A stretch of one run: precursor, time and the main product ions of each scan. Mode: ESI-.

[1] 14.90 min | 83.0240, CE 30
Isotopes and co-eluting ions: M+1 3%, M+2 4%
61.7868 : 20 / 66.9580 : 36 / 81.4112 : 17 / 83.0240 : 999

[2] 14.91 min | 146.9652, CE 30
57.9745 : 97 / 61.9872 : 999

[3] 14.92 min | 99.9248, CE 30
86.0280 : 12 / 95.0392 : 14 / 99.9248 : 999

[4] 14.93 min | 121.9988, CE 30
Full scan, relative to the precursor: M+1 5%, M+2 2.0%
61.9871 : 604 / 94.9798 : 93 / 96.0195 : 999

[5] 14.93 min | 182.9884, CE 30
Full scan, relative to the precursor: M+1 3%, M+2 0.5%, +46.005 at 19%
68.9946 : 582 / 112.9847 : 999

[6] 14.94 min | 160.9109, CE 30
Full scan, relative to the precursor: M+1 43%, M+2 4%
61.9871 : 35 / 66.0085 : 253 / 90.0086 : 93 / 93.0089 : 15 / 115.9199 : 713 / 116.9198 : 165 / 116.9276 : 69 / 117.9180 : 192 / 118.0150 : 402 / 123.9012 : 81 / 125.8990 : 221 / 134.0352 : 32 / 134.0466 : 91 / 160.9110 : 999

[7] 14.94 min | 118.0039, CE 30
66.0086 : 999 / 100.9249 : 78 / 101.9231 : 16 / 118.0041 : 140

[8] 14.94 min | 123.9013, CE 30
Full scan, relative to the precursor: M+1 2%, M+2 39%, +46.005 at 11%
65.9972 : 44 / 79.9563 : 37 / 94.9798 : 70 / 96.0194 : 135 / 96.9591 : 36 / 123.9013 : 999

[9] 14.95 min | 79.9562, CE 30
79.9562 : 999

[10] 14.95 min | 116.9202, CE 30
66.0086 : 301 / 90.0088 : 128 / 99.9248 : 999 / 100.9248 : 73

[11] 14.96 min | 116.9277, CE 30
66.0086 : 149 / 90.0086 : 22 / 99.9249 : 282 / 100.9251 : 28 / 116.9277 : 999

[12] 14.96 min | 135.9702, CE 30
65.0133 : 48 / 65.9974 : 21 / 66.0087 : 48 / 80.9641 : 28 / 87.9995 : 28 / 93.0196 : 51 / 109.0512 : 20 / 109.9412 : 999 / 135.9704 : 184

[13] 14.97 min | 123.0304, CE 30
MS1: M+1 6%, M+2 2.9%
64.0056 : 73 / 65.9973 : 77 / 79.9563 : 129 / 94.9797 : 114 / 96.0194 : 999 / 123.0303 : 49

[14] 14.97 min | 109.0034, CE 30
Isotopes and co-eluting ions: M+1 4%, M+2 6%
66.0082 : 317 / 76.9678 : 206 / 81.9924 : 999 / 109.0038 : 392

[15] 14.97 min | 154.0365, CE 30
66.0084 : 159 / 68.9945 : 46 / 69.8797 : 34 / 85.0032 : 740 / 87.9993 : 988 / 96.0410 : 52 / 96.9587 : 130 / 103.9947 : 71 / 107.9788 : 44 / 127.0253 : 999 / 154.0369 : 83

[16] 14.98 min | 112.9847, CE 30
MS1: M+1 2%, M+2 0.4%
68.9946 : 999 / 95.9513 : 25 / 112.9848 : 41

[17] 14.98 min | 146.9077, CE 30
57.9745 : 90 / 61.9871 : 999 / 146.9078 : 53

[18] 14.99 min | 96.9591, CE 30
79.9562 : 39 / 96.9591 : 999

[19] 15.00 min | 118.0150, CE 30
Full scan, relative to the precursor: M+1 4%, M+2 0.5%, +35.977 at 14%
66.0086 : 999 / 90.0086 : 10 / 100.9251 : 91 / 101.9231 : 11 / 118.0150 : 735

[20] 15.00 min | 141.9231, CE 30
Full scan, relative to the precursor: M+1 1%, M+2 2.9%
99.9249 : 999 / 100.9249 : 61 / 109.9332 : 90 / 141.9231 : 78

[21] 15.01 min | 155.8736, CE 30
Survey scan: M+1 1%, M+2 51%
53.0163 : 23 / 57.9745 : 999 / 58.9191 : 20 / 66.0085 : 43 / 77.0055 : 177 / 79.9562 : 36 / 80.9642 : 259 / 85.0033 : 292 / 93.0006 : 32 / 96.9590 : 38 / 108.9895 : 125 / 113.9254 : 146 / 114.9335 : 34 / 155.8738 : 836

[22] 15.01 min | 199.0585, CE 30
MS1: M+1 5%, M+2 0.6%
55.0578 : 15 / 57.9743 : 28 / 61.9872 : 999 / 81.9262 : 17 / 82.0029 : 18 / 118.0038 : 23

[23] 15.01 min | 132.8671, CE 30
68.9946 : 720 / 77.0133 : 32 / 77.9515 : 23 / 90.0086 : 41 / 106.0039 : 55 / 106.0405 : 31 / 112.9848 : 272 / 115.0028 : 40 / 115.9200 : 515 / 132.8672 : 999

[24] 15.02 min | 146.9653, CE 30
57.9745 : 105 / 61.9872 : 999

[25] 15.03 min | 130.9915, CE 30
53.9324 : 14 / 61.9871 : 999 / 65.9973 : 16 / 66.0799 : 12 / 68.9968 : 17 / 85.0644 : 19 / 115.9201 : 29 / 130.9913 : 18

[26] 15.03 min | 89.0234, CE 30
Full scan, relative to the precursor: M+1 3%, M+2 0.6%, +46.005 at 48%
82.6383 : 44 / 87.1740 : 44 / 89.0234 : 999

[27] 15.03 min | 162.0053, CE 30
54.0105 : 12 / 61.9872 : 178 / 66.0086 : 495 / 115.9199 : 999 / 116.9202 : 90 / 118.0151 : 724 / 118.9919 : 61 / 125.8992 : 60 / 127.8964 : 24 / 142.1112 : 12

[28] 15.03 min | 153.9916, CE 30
66.0084 : 98 / 84.9226 : 32 / 85.0033 : 626 / 87.9994 : 999 / 96.9588 : 72 / 127.0254 : 919 / 149.0882 : 41 / 153.9918 : 885

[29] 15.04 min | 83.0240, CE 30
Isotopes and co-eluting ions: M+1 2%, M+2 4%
66.9579 : 39 / 69.0961 : 17 / 83.0239 : 999

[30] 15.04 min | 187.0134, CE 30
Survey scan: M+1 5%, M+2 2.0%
66.0084 : 626 / 76.1064 : 475 / 118.9541 : 501 / 144.0065 : 984 / 164.9110 : 605 / 164.9238 : 999 / 187.0137 : 709

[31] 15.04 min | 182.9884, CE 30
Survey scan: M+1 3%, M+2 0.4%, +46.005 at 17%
68.9945 : 615 / 112.9846 : 999

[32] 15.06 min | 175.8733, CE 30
79.9563 : 31 / 95.9158 : 999 / 96.9150 : 16 / 118.8339 : 17 / 152.9872 : 18 / 164.8766 : 16 / 164.9219 : 41

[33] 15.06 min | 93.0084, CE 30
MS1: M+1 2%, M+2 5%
58.9889 : 20 / 65.0133 : 280 / 65.9973 : 999 / 79.9559 : 23 / 93.0083 : 583

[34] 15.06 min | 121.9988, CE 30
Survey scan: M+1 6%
61.9872 : 925 / 62.0602 : 106 / 79.9564 : 150 / 96.0195 : 999

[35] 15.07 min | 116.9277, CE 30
66.0086 : 153 / 90.0087 : 20 / 99.9248 : 242 / 100.9248 : 25 / 116.9276 : 999

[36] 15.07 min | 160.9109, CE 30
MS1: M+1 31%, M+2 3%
61.9871 : 18 / 66.0086 : 250 / 90.0085 : 100 / 96.9595 : 17 / 115.9199 : 647 / 116.9197 : 130 / 116.9278 : 59 / 117.9181 : 134 / 118.0151 : 389 / 123.9011 : 89 / 125.8990 : 235 / 134.0355 : 16 / 134.0464 : 60 / 160.9111 : 999

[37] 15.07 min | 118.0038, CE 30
66.0086 : 999 / 100.9249 : 66 / 101.9229 : 14 / 118.0041 : 137

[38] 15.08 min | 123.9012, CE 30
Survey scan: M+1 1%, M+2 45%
65.9974 : 45 / 79.9562 : 84 / 94.9797 : 45 / 96.0192 : 146 / 96.9591 : 120 / 123.9012 : 999

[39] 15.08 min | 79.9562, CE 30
79.9563 : 999

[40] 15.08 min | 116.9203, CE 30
66.0086 : 364 / 90.0086 : 99 / 99.9248 : 999 / 100.9250 : 92

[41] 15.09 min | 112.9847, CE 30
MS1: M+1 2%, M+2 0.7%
68.9946 : 999 / 95.9514 : 19 / 112.9848 : 31

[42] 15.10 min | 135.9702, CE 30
65.0134 : 60 / 65.9973 : 23 / 66.0086 : 48 / 80.9643 : 46 / 87.9993 : 35 / 93.0197 : 45 / 105.9595 : 12 / 109.0036 : 11 / 109.0510 : 28 / 109.9412 : 999 / 110.9446 : 13 / 135.9704 : 167

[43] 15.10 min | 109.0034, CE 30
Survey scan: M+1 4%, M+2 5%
65.0132 : 793 / 66.0085 : 693 / 81.9924 : 999 / 92.0962 : 363 / 99.9248 : 496 / 109.0036 : 743

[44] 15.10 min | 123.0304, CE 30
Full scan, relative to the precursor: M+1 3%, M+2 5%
79.9562 : 103 / 95.0125 : 67 / 96.0195 : 999 / 118.8629 : 66

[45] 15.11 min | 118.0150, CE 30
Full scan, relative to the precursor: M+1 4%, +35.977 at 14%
66.0086 : 999 / 90.0085 : 10 / 100.9249 : 76 / 101.9233 : 14 / 118.0153 : 686

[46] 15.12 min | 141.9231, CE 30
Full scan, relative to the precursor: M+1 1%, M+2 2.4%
99.9248 : 999 / 100.9249 : 75 / 109.9330 : 117 / 141.9231 : 72

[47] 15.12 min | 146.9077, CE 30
57.9745 : 82 / 61.9872 : 999 / 146.9079 : 65

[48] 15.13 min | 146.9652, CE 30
57.9745 : 95 / 61.9871 : 999

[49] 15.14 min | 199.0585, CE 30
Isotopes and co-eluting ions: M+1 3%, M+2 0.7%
57.9745 : 30 / 61.9871 : 999 / 112.0128 : 20 / 118.0032 : 20 / 164.9206 : 29

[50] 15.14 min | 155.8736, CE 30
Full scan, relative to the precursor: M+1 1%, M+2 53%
57.9745 : 999 / 66.0085 : 39 / 77.0057 : 173 / 77.0093 : 25 / 80.9641 : 247 / 85.0033 : 335 / 93.0007 : 32 / 96.9591 : 28 / 108.9898 : 135 / 113.9253 : 151 / 155.8740 : 743

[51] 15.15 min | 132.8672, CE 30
65.9973 : 21 / 68.9945 : 589 / 77.0132 : 30 / 90.0086 : 54 / 106.0042 : 88 / 106.0400 : 29 / 112.9845 : 211 / 115.0028 : 38 / 115.9198 : 432 / 132.8671 : 999

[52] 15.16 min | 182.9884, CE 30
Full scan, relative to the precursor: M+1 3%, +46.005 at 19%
68.9946 : 612 / 112.9847 : 999

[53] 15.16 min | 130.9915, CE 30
61.9872 : 999 / 65.9968 : 12 / 68.9971 : 18 / 77.0134 : 20 / 77.9147 : 11 / 115.9200 : 25 / 123.9413 : 13 / 130.9915 : 16

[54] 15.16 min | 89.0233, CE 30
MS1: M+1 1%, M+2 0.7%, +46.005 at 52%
52.0321 : 32 / 68.0859 : 44 / 87.0075 : 42 / 89.0233 : 999

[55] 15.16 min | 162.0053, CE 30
61.9872 : 132 / 66.0086 : 462 / 73.0971 : 12 / 112.1334 : 12 / 115.9199 : 999 / 116.9203 : 72 / 118.0152 : 772 / 118.9919 : 73 / 119.0186 : 15 / 120.0198 : 12 / 125.8991 : 61 / 132.9327 : 14 / 135.0294 : 14 / 162.0059 : 12

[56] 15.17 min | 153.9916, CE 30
66.0084 : 70 / 83.0125 : 29 / 85.0032 : 688 / 87.9993 : 739 / 96.9594 : 117 / 102.0298 : 53 / 103.9944 : 59 / 127.0253 : 999 / 153.9915 : 668

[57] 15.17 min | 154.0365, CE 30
66.0084 : 134 / 85.0033 : 674 / 87.9994 : 897 / 96.9590 : 66 / 102.0292 : 35 / 103.9943 : 45 / 127.0255 : 999

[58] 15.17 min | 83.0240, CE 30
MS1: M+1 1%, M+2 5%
66.9579 : 42 / 68.9526 : 22 / 75.9800 : 17 / 83.0239 : 999

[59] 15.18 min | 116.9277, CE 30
66.0086 : 151 / 90.0086 : 29 / 99.9248 : 253 / 100.9248 : 13 / 116.9277 : 999

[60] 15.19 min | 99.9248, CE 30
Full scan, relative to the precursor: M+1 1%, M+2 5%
52.1077 : 10 / 52.1655 : 12 / 92.6282 : 14 / 99.9248 : 999

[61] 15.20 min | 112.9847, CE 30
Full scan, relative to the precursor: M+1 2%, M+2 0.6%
68.9946 : 999 / 95.9514 : 14 / 112.9847 : 42

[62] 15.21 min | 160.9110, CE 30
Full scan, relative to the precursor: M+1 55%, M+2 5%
56.0335 : 13 / 61.9869 : 25 / 66.0085 : 250 / 90.0087 : 95 / 115.9198 : 699 / 116.9198 : 177 / 116.9277 : 84 / 117.9180 : 191 / 118.0150 : 371 / 123.9009 : 109 / 125.8990 : 236 / 134.0361 : 22 / 134.0463 : 111 / 160.9110 : 999

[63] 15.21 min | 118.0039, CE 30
66.0086 : 999 / 100.9249 : 89 / 118.0039 : 155

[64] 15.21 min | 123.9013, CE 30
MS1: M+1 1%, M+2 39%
65.9973 : 31 / 79.9562 : 97 / 94.9799 : 76 / 96.0195 : 202 / 96.9591 : 94 / 101.8533 : 21 / 123.9013 : 999

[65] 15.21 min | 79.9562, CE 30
79.9562 : 999

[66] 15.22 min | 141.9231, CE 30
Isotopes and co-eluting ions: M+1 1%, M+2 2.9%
99.9249 : 999 / 100.9250 : 61 / 109.9329 : 106 / 141.9233 : 77

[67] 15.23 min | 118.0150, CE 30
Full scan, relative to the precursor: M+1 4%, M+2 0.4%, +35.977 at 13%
66.0086 : 999 / 100.9252 : 62 / 118.0151 : 749

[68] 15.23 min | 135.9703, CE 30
65.0134 : 79 / 65.9972 : 13 / 66.0087 : 84 / 79.9563 : 11 / 80.9641 : 50 / 87.9992 : 16 / 93.0196 : 73 / 99.9248 : 13 / 100.9250 : 10 / 105.9596 : 13 / 109.0510 : 34 / 109.9412 : 999 / 135.9705 : 268

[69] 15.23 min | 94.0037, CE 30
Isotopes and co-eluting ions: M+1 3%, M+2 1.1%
59.9518 : 88 / 66.0085 : 229 / 79.9563 : 187 / 94.0036 : 999

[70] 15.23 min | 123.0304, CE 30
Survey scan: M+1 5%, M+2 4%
64.0058 : 46 / 65.9973 : 73 / 79.9562 : 128 / 95.0130 : 48 / 96.0193 : 999

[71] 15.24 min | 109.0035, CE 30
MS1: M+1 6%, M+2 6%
65.0132 : 538 / 66.0086 : 943 / 81.9922 : 719 / 82.1164 : 491 / 99.9251 : 548 / 109.0035 : 999

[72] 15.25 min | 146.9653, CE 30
57.9745 : 36 / 61.9872 : 999

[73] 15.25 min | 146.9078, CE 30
57.9745 : 50 / 61.9872 : 999 / 146.9077 : 26

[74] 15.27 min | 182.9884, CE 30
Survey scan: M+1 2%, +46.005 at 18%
68.9946 : 580 / 112.9847 : 999

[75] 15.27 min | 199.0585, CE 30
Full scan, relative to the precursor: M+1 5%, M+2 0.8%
57.9745 : 18 / 60.0815 : 13 / 61.9872 : 999 / 78.8749 : 15 / 78.9753 : 14 / 88.1234 : 15 / 118.0039 : 21 / 136.8615 : 18 / 164.9187 : 25 / 164.9307 : 23 / 174.9964 : 16

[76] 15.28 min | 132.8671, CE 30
57.9514 : 15 / 65.9972 : 17 / 68.9946 : 351 / 71.0124 : 14 / 77.0134 : 34 / 90.0084 : 38 / 100.0854 : 15 / 106.0038 : 61 / 112.9846 : 101 / 115.0027 : 37 / 115.9199 : 447 / 116.9202 : 19 / 132.8672 : 999

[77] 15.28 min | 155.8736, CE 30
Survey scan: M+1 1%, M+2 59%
57.9745 : 999 / 66.0085 : 47 / 75.9302 : 28 / 77.0056 : 475 / 79.9563 : 32 / 80.9640 : 566 / 85.0032 : 418 / 93.0006 : 68 / 96.9591 : 151 / 102.0090 : 32 / 105.8519 : 37 / 108.9899 : 157 / 113.9255 : 225 / 155.8740 : 979

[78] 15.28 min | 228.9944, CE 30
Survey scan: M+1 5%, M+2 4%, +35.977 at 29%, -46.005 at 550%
61.9870 : 235 / 103.0962 : 140 / 112.9846 : 999 / 144.0491 : 214 / 164.8933 : 175 / 164.9227 : 288 / 198.2151 : 164

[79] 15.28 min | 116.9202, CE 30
66.0086 : 320 / 90.0086 : 70 / 99.9248 : 999 / 100.9249 : 93

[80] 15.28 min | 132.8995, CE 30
68.9946 : 576 / 77.0136 : 25 / 90.0086 : 46 / 97.9302 : 31 / 106.0037 : 123 / 112.9847 : 176 / 115.9199 : 482 / 126.0748 : 30 / 132.8994 : 999

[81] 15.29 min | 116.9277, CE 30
66.0086 : 104 / 90.0086 : 19 / 99.9249 : 236 / 100.9251 : 24 / 116.9277 : 999

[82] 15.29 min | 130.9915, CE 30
61.9872 : 999 / 65.9973 : 13 / 115.9199 : 30

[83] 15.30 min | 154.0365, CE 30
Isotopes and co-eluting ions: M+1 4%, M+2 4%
66.0085 : 148 / 83.0129 : 27 / 85.0032 : 731 / 87.9994 : 554 / 96.9589 : 117 / 102.0299 : 41 / 127.0254 : 999 / 154.0366 : 105

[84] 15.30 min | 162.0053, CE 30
61.9871 : 222 / 66.0086 : 459 / 115.9199 : 999 / 116.9199 : 71 / 118.0151 : 617 / 118.9921 : 44 / 125.8994 : 55 / 127.8967 : 17 / 134.0467 : 14

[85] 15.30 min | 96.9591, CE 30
79.9562 : 56 / 96.9591 : 999

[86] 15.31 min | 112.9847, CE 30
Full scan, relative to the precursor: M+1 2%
68.9946 : 999 / 95.9513 : 31 / 112.9848 : 35

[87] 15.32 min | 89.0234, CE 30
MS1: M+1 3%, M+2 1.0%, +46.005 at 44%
51.7851 : 28 / 65.7705 : 41 / 67.9851 : 35 / 69.4789 : 34 / 86.1567 : 41 / 89.0234 : 999

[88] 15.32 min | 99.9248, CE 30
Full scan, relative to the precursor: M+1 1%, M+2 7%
52.0595 : 10 / 70.8904 : 11 / 81.0054 : 12 / 99.9248 : 999

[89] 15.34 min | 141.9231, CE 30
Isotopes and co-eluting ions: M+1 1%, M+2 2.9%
99.9248 : 999 / 100.9249 : 70 / 109.9331 : 118 / 141.9230 : 75

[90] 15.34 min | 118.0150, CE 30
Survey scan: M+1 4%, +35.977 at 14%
66.0086 : 999 / 100.9249 : 67 / 101.9231 : 17 / 118.0152 : 716

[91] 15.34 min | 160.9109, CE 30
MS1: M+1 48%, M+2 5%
61.9871 : 24 / 66.0086 : 240 / 90.0088 : 123 / 115.9199 : 785 / 116.9198 : 201 / 116.9277 : 139 / 117.9180 : 207 / 118.0151 : 354 / 123.9010 : 76 / 125.8990 : 228 / 133.0145 : 25 / 134.0363 : 26 / 134.0465 : 98 / 160.9110 : 999

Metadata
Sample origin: Homo sapiens
Acquired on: Thermo Q Exactive Orbitrap
Material: cultured cells
Time: 24 h
Method: negative mode, reversed phase
Strain: 5637 bladder cancer cell line
Run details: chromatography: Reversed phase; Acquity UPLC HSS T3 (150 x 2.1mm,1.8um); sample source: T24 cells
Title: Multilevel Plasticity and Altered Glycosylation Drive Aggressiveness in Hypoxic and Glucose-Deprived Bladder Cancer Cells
